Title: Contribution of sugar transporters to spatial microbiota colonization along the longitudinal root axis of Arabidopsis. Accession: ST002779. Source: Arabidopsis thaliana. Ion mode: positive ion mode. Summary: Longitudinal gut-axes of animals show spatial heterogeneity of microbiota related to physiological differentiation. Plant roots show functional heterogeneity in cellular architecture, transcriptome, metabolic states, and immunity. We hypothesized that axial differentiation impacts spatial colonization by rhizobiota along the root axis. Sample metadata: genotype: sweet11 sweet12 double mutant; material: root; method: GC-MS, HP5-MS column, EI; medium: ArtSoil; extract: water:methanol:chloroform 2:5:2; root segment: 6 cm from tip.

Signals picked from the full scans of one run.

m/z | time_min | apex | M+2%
198.0 | 6.60 | 2.2e3 | -
88.9 | 6.60 | 1.4e3 | -
95.0 | 6.60 | 1.4e3 | -
71.1 | 6.62 | 4.3e3 | -
85.1 | 6.62 | 3.8e3 | -
136.9 | 6.63 | 1.4e3 | -
244.0 | 6.65 | 9.4e3 | 11
151.0 | 6.65 | 5.7e3 | -
151.9 | 6.65 | 2.1e3 | -
274.0 | 6.66 | 2.0e3 | -
101.0 | 6.66 | 1.8e3 | -
98.1 | 6.66 | 1.5e3 | -
218.0 | 6.66 | 2.9e3 | -
128.0 | 6.66 | 1.9e3 | -
190.1 | 6.67 | 5.1e3 | -
94.0 | 6.67 | 2.3e3 | -
101.9 | 6.67 | 2.1e3 | -
100.0 | 6.67 | 3.6e3 | -
191.0 | 6.67 | 2.3e3 | -
204.0 | 6.68 | 3.8e3 | -
155.0 | 6.77 | 1.6e3 | -
240.0 | 6.84 | 8.3e3 | 10
221.0 | 6.84 | 4.1e3 | 19
146.0 | 6.84 | 1.8e3 | -
225.0 | 6.84 | 8.5e3 | 12
332.0 | 6.84 | 5.8e3 | 13
278.1 | 6.84 | 4.6e3 | 15
88.0 | 6.84 | 3.8e3 | -
205.0 | 6.84 | 3.2e3 | -
104.0 | 6.84 | 1.9e3 | -
155.0 | 6.85 | 9.2e3 | 9
103.0 | 6.85 | 5.9e3 | -
105.0 | 6.85 | 5.5e3 | -
204.0 | 6.85 | 4.2e3 | -
176.0 | 6.85 | 2.2e3 | -
151.0 | 6.85 | 1.7e3 | -
209.0 | 6.85 | 1.5e3 | -
96.1 | 6.85 | 1.0e4 | -
81.1 | 6.85 | 8.0e3 | -
67.0 | 6.85 | 7.7e3 | -
95.0 | 6.85 | 7.4e3 | -
94.1 | 6.85 | 5.9e3 | -
80.1 | 6.85 | 5.8e3 | -
108.0 | 6.85 | 3.8e3 | -
101.1 | 6.85 | 3.0e3 | -
124.1 | 6.85 | 9.6e3 | -
122.1 | 6.85 | 8.5e3 | -
138.1 | 6.85 | 6.8e3 | -
141.1 | 6.85 | 5.9e3 | -
123.1 | 6.85 | 5.8e3 | -
100.0 | 6.85 | 4.2e3 | -
68.0 | 6.85 | 4.1e3 | -
111.1 | 6.85 | 4.1e3 | -
112.0 | 6.85 | 4.0e3 | -
93.0 | 6.85 | 3.6e3 | -
121.0 | 6.85 | 2.9e3 | -
140.1 | 6.85 | 2.9e3 | -
114.1 | 6.85 | 2.6e3 | -
109.0 | 6.85 | 2.3e3 | -
113.1 | 6.85 | 1.9e3 | -
65.0 | 6.85 | 1.7e3 | -
168.1 | 6.85 | 1.4e3 | -
190.0 | 6.86 | 1.9e3 | -
71.0 | 6.86 | 2.9e3 | -
265.0 | 6.90 | 2.8e3 | -
192.9 | 6.90 | 1.7e3 | -
326.1 | 6.90 | 2.5e3 | -
327.0 | 6.90 | 1.8e3 | -
325.1 | 6.91 | 6.8e3 | -
248.9 | 6.91 | 1.8e3 | -
228.0 | 6.91 | 6.5e3 | 7
140.1 | 6.91 | 3.6e3 | -
129.0 | 6.91 | 2.6e3 | -
81.1 | 6.92 | 7.8e3 | -
122.1 | 6.92 | 6.0e3 | -
123.1 | 6.92 | 4.9e3 | -
93.0 | 6.92 | 3.0e3 | -
101.0 | 6.92 | 2.6e3 | -
65.0 | 6.92 | 1.8e3 | -
82.1 | 6.92 | 1.1e4 | -
96.1 | 6.92 | 9.7e3 | -
67.0 | 6.92 | 6.5e3 | -
138.1 | 6.92 | 6.3e3 | -
95.1 | 6.92 | 6.0e3 | -
141.1 | 6.92 | 5.6e3 | -
80.0 | 6.92 | 5.4e3 | -
94.0 | 6.92 | 5.2e3 | -
112.0 | 6.92 | 3.8e3 | -
111.0 | 6.92 | 3.6e3 | -
70.0 | 6.92 | 3.3e3 | -
108.0 | 6.92 | 3.1e3 | -
105.0 | 6.92 | 2.7e3 | -
121.0 | 6.92 | 2.1e3 | -
124.1 | 6.93 | 8.0e3 | -
115.0 | 6.95 | 2.2e3 | -
113.0 | 6.96 | 6.5e3 | -
182.0 | 6.96 | 1.9e3 | -
171.0 | 6.97 | 7.4e3 | -
143.0 | 6.97 | 4.3e3 | -
120.0 | 6.97 | 2.2e3 | -
68.0 | 6.97 | 6.3e3 | -
212.0 | 6.97 | 5.9e3 | -
185.0 | 6.97 | 2.8e3 | -
195.0 | 6.97 | 2.1e3 | -
153.0 | 6.97 | 1.3e3 | -
210.0 | 6.98 | 6.9e3 | -
109.0 | 6.98 | 4.0e3 | -
114.0 | 6.98 | 3.6e3 | -
156.0 | 6.98 | 3.5e3 | -
220.0 | 6.98 | 3.0e3 | -
161.0 | 6.98 | 2.0e3 | -
213.0 | 6.98 | 1.5e3 | -
206.0 | 6.98 | 1.5e3 | -
99.0 | 6.98 | 2.5e3 | -
252.0 | 6.98 | 2.4e3 | -
102.0 | 6.98 | 2.1e3 | -
195.9 | 6.98 | 1.6e3 | -
127.9 | 6.98 | 1.4e3 | -
190.0 | 6.99 | 2.8e3 | -
175.0 | 6.99 | 1.4e3 | -
218.9 | 6.99 | 1.3e3 | -
173.0 | 7.00 | 3.4e3 | -
145.0 | 7.00 | 3.3e3 | -
204.0 | 7.00 | 1.7e3 | -
189.0 | 7.00 | 1.5e3 | -
125.0 | 7.02 | 3.7e3 | -
169.0 | 7.02 | 2.6e3 | -
95.1 | 7.02 | 2.1e3 | -
225.0 | 7.03 | 4.1e3 | -
205.0 | 7.03 | 2.3e3 | -
221.0 | 7.03 | 2.5e3 | -
162.0 | 7.03 | 1.9e3 | -
227.0 | 7.04 | 2.8e3 | -
146.1 | 7.04 | 1.6e3 | -
151.0 | 7.06 | 2.1e3 | -
122.0 | 7.06 | 2.0e3 | -
92.0 | 7.06 | 1.5e3 | -
158.1 | 7.07 | 9.9e3 | -
186.1 | 7.07 | 2.4e3 | -
165.0 | 7.11 | 3.1e3 | -
198.0 | 7.11 | 1.6e3 | -
128.0 | 7.11 | 1.5e3 | -
164.0 | 7.11 | 8.5e3 | -
158.0 | 7.11 | 8.5e3 | -
176.0 | 7.11 | 7.8e3 | -
151.0 | 7.11 | 5.5e3 | -
114.0 | 7.11 | 4.9e3 | -
129.0 | 7.11 | 3.5e3 | -
137.0 | 7.11 | 1.5e3 | -
188.0 | 7.12 | 9.3e3 | -
85.1 | 7.12 | 6.1e3 | -
99.0 | 7.12 | 6.1e3 | -
189.0 | 7.12 | 4.8e3 | -
143.0 | 7.12 | 4.4e3 | -
177.0 | 7.13 | 3.6e3 | -
81.0 | 7.14 | 6.2e3 | -
170.0 | 7.14 | 1.4e3 | -
94.9 | 7.14 | 1.3e3 | -
111.1 | 7.14 | 4.2e3 | -
216.0 | 7.14 | 1.8e3 | -
250.9 | 7.14 | 1.4e3 | -
231.0 | 7.15 | 2.0e3 | -
157.0 | 7.15 | 5.5e3 | -
98.0 | 7.15 | 3.2e3 | -
84.0 | 7.15 | 3.1e3 | -
113.0 | 7.15 | 8.5e3 | -
112.0 | 7.16 | 3.3e3 | -
160.0 | 7.19 | 1.4e3 | -
101.0 | 7.19 | 4.7e3 | -
129.0 | 7.19 | 3.3e3 | -
116.0 | 7.19 | 2.5e3 | -
173.0 | 7.19 | 2.3e3 | -
111.1 | 7.20 | 3.4e3 | -
82.0 | 7.20 | 1.4e3 | -
137.0 | 7.24 | 2.0e3 | -
188.0 | 7.26 | 2.2e3 | -
170.0 | 7.26 | 1.3e3 | -
146.0 | 7.26 | 2.7e3 | -
165.0 | 7.26 | 1.8e3 | -
355.1 | 7.28 | 6.7e3 | 21
266.9 | 7.28 | 5.5e3 | 16
152.0 | 7.28 | 3.7e3 | 18
140.0 | 7.28 | 1.4e3 | -
221.0 | 7.29 | 1.6e3 | -
191.0 | 7.32 | 2.4e3 | -
116.0 | 7.34 | 1.4e3 | -
201.1 | 7.36 | 1.4e3 | -
117.0 | 7.38 | 6.4e3 | -
132.0 | 7.38 | 3.2e3 | -
129.0 | 7.38 | 2.4e3 | -
145.0 | 7.38 | 1.4e3 | -
146.0 | 7.38 | 1.4e3 | -
128.0 | 7.40 | 1.0e4 | -
355.0 | 7.41 | 3.9e3 | -
266.9 | 7.41 | 3.6e3 | 20
356.0 | 7.41 | 1.6e3 | -
158.9 | 7.42 | 1.6e3 | -
114.0 | 7.42 | 1.6e3 | -
146.0 | 7.42 | 2.3e3 | -
188.1 | 7.43 | 3.1e3 | -
216.1 | 7.43 | 3.7e3 | -
217.0 | 7.43 | 1.4e3 | -
82.3 | 7.44 | 1.6e3 | -
195.1 | 7.45 | 4.2e3 | 7
179.0 | 7.45 | 2.4e3 | -
82.6 | 7.45 | 2.2e3 | -
178.0 | 7.45 | 2.2e3 | -
150.0 | 7.45 | 1.7e3 | -
136.0 | 7.45 | 1.5e3 | -
106.0 | 7.45 | 6.0e3 | -
104.0 | 7.45 | 1.4e3 | -
70.1 | 7.50 | 8.9e3 | -
189.0 | 7.51 | 2.6e3 | -
172.0 | 7.51 | 1.6e3 | -
86.1 | 7.51 | 1.0e4 | -
204.9 | 7.51 | 2.9e3 | -
87.0 | 7.51 | 1.6e3 | -
279.0 | 7.51 | 1.4e3 | -
191.0 | 7.52 | 5.5e3 | -
251.0 | 7.52 | 4.5e3 | 21
192.9 | 7.52 | 2.8e3 | -
285.0 | 7.52 | 1.9e3 | -
176.9 | 7.52 | 1.4e3 | -
221.0 | 7.52 | 1.4e3 | 22
187.1 | 7.52 | 4.5e3 | -
117.0 | 7.52 | 3.7e3 | -
353.0 | 7.52 | 2.0e3 | -
188.1 | 7.52 | 2.0e3 | -
146.0 | 7.53 | 2.4e3 | -
355.0 | 7.54 | 2.7e3 | -
82.0 | 7.54 | 1.8e3 | -
68.1 | 7.54 | 2.7e3 | -
109.0 | 7.54 | 2.4e3 | -
124.0 | 7.54 | 1.4e3 | -
99.0 | 7.54 | 1.4e3 | -
113.0 | 7.55 | 1.3e3 | -
135.0 | 7.55 | 5.8e3 | -
98.0 | 7.55 | 4.0e3 | -
97.1 | 7.55 | 3.5e3 | -
67.0 | 7.55 | 1.7e3 | -
120.9 | 7.55 | 1.6e3 | -
166.9 | 7.55 | 1.3e3 | -
133.0 | 7.55 | 9.7e3 | -
211.0 | 7.55 | 7.9e3 | 12
256.1 | 7.55 | 7.9e3 | 10
194.9 | 7.55 | 5.3e3 | 13
89.0 | 7.55 | 3.1e3 | -
137.0 | 7.55 | 2.0e3 | -
118.9 | 7.55 | 1.9e3 | -
210.0 | 7.55 | 1.4e3 | -
180.9 | 7.55 | 1.4e3 | -
166.0 | 7.58 | 1.7e3 | -
151.0 | 7.59 | 3.1e3 | -
241.0 | 7.63 | 2.2e3 | -
187.0 | 7.64 | 1.6e3 | -
104.0 | 7.66 | 7.0e3 | -
218.1 | 7.66 | 4.2e3 | 11
80.5 | 7.66 | 2.3e3 | -
266.9 | 7.66 | 2.0e3 | -
120.0 | 7.66 | 1.5e3 | -
191.1 | 7.67 | 1.0e4 | -
146.1 | 7.67 | 9.4e3 | -
176.1 | 7.67 | 9.3e3 | -
72.1 | 7.67 | 8.8e3 | -
119.1 | 7.67 | 8.5e3 | -
100.0 | 7.67 | 5.9e3 | -
101.0 | 7.67 | 4.8e3 | -
99.0 | 7.67 | 4.3e3 | -
162.0 | 7.67 | 3.7e3 | -
117.0 | 7.67 | 3.5e3 | -
116.0 | 7.67 | 3.3e3 | -
61.0 | 7.67 | 2.6e3 | -
177.0 | 7.67 | 2.5e3 | -
88.0 | 7.67 | 2.5e3 | -
115.0 | 7.67 | 2.3e3 | -
355.0 | 7.67 | 1.9e3 | 21
98.0 | 7.67 | 1.7e3 | -
204.0 | 7.67 | 1.7e3 | -
172.0 | 7.67 | 1.5e3 | -
86.0 | 7.67 | 9.5e3 | -
171.1 | 7.67 | 4.3e3 | -
105.0 | 7.67 | 3.5e3 | -
87.0 | 7.67 | 2.3e3 | -
189.0 | 7.67 | 1.9e3 | -
163.0 | 7.67 | 1.5e3 | -
173.0 | 7.67 | 1.4e3 | -
192.0 | 7.67 | 2.7e3 | -
180.9 | 7.68 | 1.3e3 | -
253.0 | 7.68 | 1.0e4 | 12
225.0 | 7.68 | 3.8e3 | -
227.0 | 7.68 | 3.7e3 | 9
237.0 | 7.68 | 3.1e3 | 17
188.0 | 7.71 | 3.0e3 | -
216.0 | 7.71 | 2.8e3 | -
139.0 | 7.71 | 8.0e3 | -
172.0 | 7.71 | 1.5e3 | -
113.9 | 7.71 | 1.5e3 | -
140.0 | 7.71 | 2.6e3 | -
128.0 | 7.72 | 1.7e3 | -
113.0 | 7.73 | 1.7e3 | -
71.1 | 7.73 | 4.5e3 | -
85.1 | 7.73 | 3.4e3 | -
150.0 | 7.79 | 1.6e3 | -
152.0 | 7.79 | 1.3e3 | -
112.1 | 7.80 | 7.7e3 | -
181.0 | 7.80 | 6.0e3 | -
82.0 | 7.80 | 2.1e3 | -
70.1 | 7.80 | 3.4e3 | -
83.0 | 7.81 | 1.5e3 | -
169.0 | 7.81 | 2.1e3 | -
95.0 | 7.82 | 1.4e3 | -
131.0 | 7.85 | 9.8e3 | -
89.0 | 7.86 | 1.4e3 | -
194.9 | 7.91 | 2.3e3 | -
203.9 | 7.91 | 1.3e3 | -
72.1 | 7.92 | 9.4e3 | -
118.0 | 7.92 | 5.8e3 | -
116.0 | 7.92 | 4.7e3 | -
108.0 | 7.92 | 3.7e3 | -
63.0 | 7.92 | 2.8e3 | -
88.0 | 7.92 | 2.5e3 | -
198.0 | 7.92 | 2.3e3 | -
232.0 | 7.92 | 1.6e3 | -
119.0 | 7.92 | 1.6e3 | -
173.0 | 7.92 | 1.4e3 | -
121.0 | 7.92 | 1.3e3 | -
91.0 | 7.92 | 5.0e3 | -
143.0 | 7.92 | 3.1e3 | -
83.1 | 7.92 | 2.6e3 | -
86.0 | 7.92 | 2.3e3 | -
109.0 | 7.92 | 2.0e3 | -
200.0 | 7.92 | 1.9e3 | -
71.0 | 7.92 | 1.9e3 | -
215.1 | 7.92 | 7.2e3 | 14
132.0 | 7.92 | 5.7e3 | -
120.0 | 7.92 | 1.5e3 | -
117.0 | 7.93 | 8.5e3 | -
95.0 | 7.93 | 1.6e3 | -
265.0 | 7.96 | 3.0e3 | -
248.9 | 7.96 | 2.4e3 | -
129.0 | 7.99 | 2.8e3 | -
142.1 | 7.99 | 2.2e3 | -
86.0 | 7.99 | 2.1e3 | -
100.0 | 7.99 | 9.6e3 | -
246.1 | 7.99 | 4.5e3 | 12
128.0 | 7.99 | 3.6e3 | -
101.0 | 7.99 | 2.6e3 | -
114.0 | 7.99 | 1.5e3 | -
191.0 | 8.00 | 2.3e3 | -
169.0 | 8.02 | 9.2e3 | -
193.0 | 8.02 | 4.0e3 | -
170.0 | 8.02 | 2.4e3 | -
87.0 | 8.03 | 1.9e3 | -
105.0 | 8.04 | 1.7e3 | -
169.0 | 8.07 | 9.1e3 | -
98.0 | 8.07 | 1.3e3 | -
227.1 | 8.08 | 4.8e3 | 11
143.0 | 8.08 | 1.6e3 | -
217.0 | 8.08 | 2.5e3 | -
210.9 | 8.09 | 2.2e3 | -
159.0 | 8.11 | 1.9e3 | -
180.0 | 8.14 | 4.5e3 | -
379.1 | 8.14 | 2.8e3 | -
322.0 | 8.14 | 1.8e3 | -
128.0 | 8.15 | 3.1e3 | -
267.0 | 8.16 | 2.8e3 | 15
265.0 | 8.16 | 8.7e3 | -
133.0 | 8.16 | 6.0e3 | -
249.0 | 8.16 | 5.4e3 | -
117.0 | 8.16 | 4.0e3 | -
250.9 | 8.16 | 2.3e3 | -
205.0 | 8.16 | 2.2e3 | -
249.9 | 8.16 | 2.0e3 | -
74.0 | 8.16 | 8.5e3 | -
114.9 | 8.16 | 2.3e3 | -
155.0 | 8.16 | 2.0e3 | -
157.0 | 8.16 | 1.8e3 | -
192.9 | 8.16 | 1.7e3 | 22
116.0 | 8.16 | 1.6e3 | -
146.1 | 8.17 | 8.8e3 | -
66.0 | 8.17 | 7.6e3 | -
100.0 | 8.17 | 6.5e3 | -
87.0 | 8.17 | 5.3e3 | -
186.0 | 8.17 | 4.7e3 | -
132.0 | 8.17 | 4.4e3 | -
204.1 | 8.17 | 3.1e3 | -
64.0 | 8.17 | 2.6e3 | -
114.0 | 8.17 | 2.1e3 | -
101.0 | 8.17 | 1.8e3 | -
86.0 | 8.18 | 1.8e3 | -
174.1 | 8.19 | 9.1e3 | -
209.0 | 8.20 | 2.3e3 | -
85.0 | 8.20 | 2.1e3 | -
96.0 | 8.20 | 1.8e3 | -
221.0 | 8.22 | 2.3e3 | -
144.0 | 8.24 | 2.0e3 | -
248.0 | 8.26 | 3.5e3 | 15
146.1 | 8.26 | 2.0e3 | -
106.0 | 8.27 | 8.3e3 | -
103.0 | 8.27 | 9.3e3 | -
